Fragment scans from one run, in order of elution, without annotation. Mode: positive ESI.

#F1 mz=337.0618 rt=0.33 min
337.062 100
204.024 26
279.056 15
132.003 14
203.077 13
175.045 7
138.053 6
247.066 6
233.051 6
217.056 6
146.019 5
178.009 5
221.087 5
160.034 3
261.046 3
164.029 2
62.982 2
221.053 2
235.066 1
103.985 1
293.072 1
265.064 1
72.081 1
189.061 1
182.042 1
174.014 1
203.042 1

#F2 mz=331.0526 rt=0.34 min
331.052 100
287.055 79
225.055 53
243.065 52
269.044 31
305.066 28
56.965 22
199.075 21
261.076 11
181.065 10
125.107 9
164.023 9
217.086 9
201.055 7
231.065 6
200.023 6
211.106 6
172.028 5
251.034 5
197.060 5
142.018 5
144.033 4
213.055 4
56.968 4
156.033 4
146.012 3
182.033 3
130.018 3
160.028 3
80.947 3
227.034 3
109.992 3
183.044 3
245.045 3
112.007 3
155.049 2

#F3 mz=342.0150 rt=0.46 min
342.015 100
298.025 16
228.057 14
58.066 7
99.092 7
228.769 5
101.872 5
86.995 4

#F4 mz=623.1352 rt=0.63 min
331.045 100
287.054 35
243.065 21
225.055 19
305.067 16
309.138 10
391.696 6
530.445 6
151.120 6

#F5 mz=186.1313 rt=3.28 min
163.115 100
93.037 47
79.022 46
61.011 45
95.016 29
145.105 24
75.027 18
107.053 16
62.991 12
84.960 11
77.006 10
175.031 9
127.094 7
81.001 6
121.068 5
186.131 4
117.073 4
119.969 3
82.014 3

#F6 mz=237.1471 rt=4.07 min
237.147 100
181.087 13
195.139 11
219.139 9
95.086 8
129.142 6
112.041 6
124.924 6
81.071 6

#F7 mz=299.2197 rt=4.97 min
299.219 100
270.239 5
260.774 5
159.922 5
116.911 5
160.016 4
179.164 4
80.949 4
60.900 4

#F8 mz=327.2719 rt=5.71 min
95.016 100
77.006 26
327.270 24
308.901 16
89.060 10
310.310 9
235.897 9
263.890 9
198.113 8
121.931 7
129.960 6
56.993 6
61.080 6

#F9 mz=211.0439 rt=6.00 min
119.957 100
152.007 60
137.968 43
187.995 17
168.077 10
169.985 9
151.012 7
120.966 6
169.080 6
194.018 4
169.215 4
97.972 4
84.937 4
69.893 3

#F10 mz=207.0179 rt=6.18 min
115.964 100
133.975 32
184.002 15
165.114 13
165.991 8
116.972 5
148.087 5
166.098 4
156.991 4

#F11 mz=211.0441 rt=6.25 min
119.957 100
152.007 43
137.968 34
187.994 16
168.077 7
151.012 7
169.984 6
169.082 6
150.066 3
67.004 3

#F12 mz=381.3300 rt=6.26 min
381.329 100
129.048 17
145.043 14
308.913 13
286.977 8
363.323 7
285.001 6
63.070 6
238.837 6

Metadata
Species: Homo sapiens
Instrument: Q Exactive
Treatment: anti-inflammatory diet
Clinical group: rheumatoid arthritis
Method: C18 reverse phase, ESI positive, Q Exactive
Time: visit T1
Material: blood plasma
Extract: methanol-water (1:1)
Study: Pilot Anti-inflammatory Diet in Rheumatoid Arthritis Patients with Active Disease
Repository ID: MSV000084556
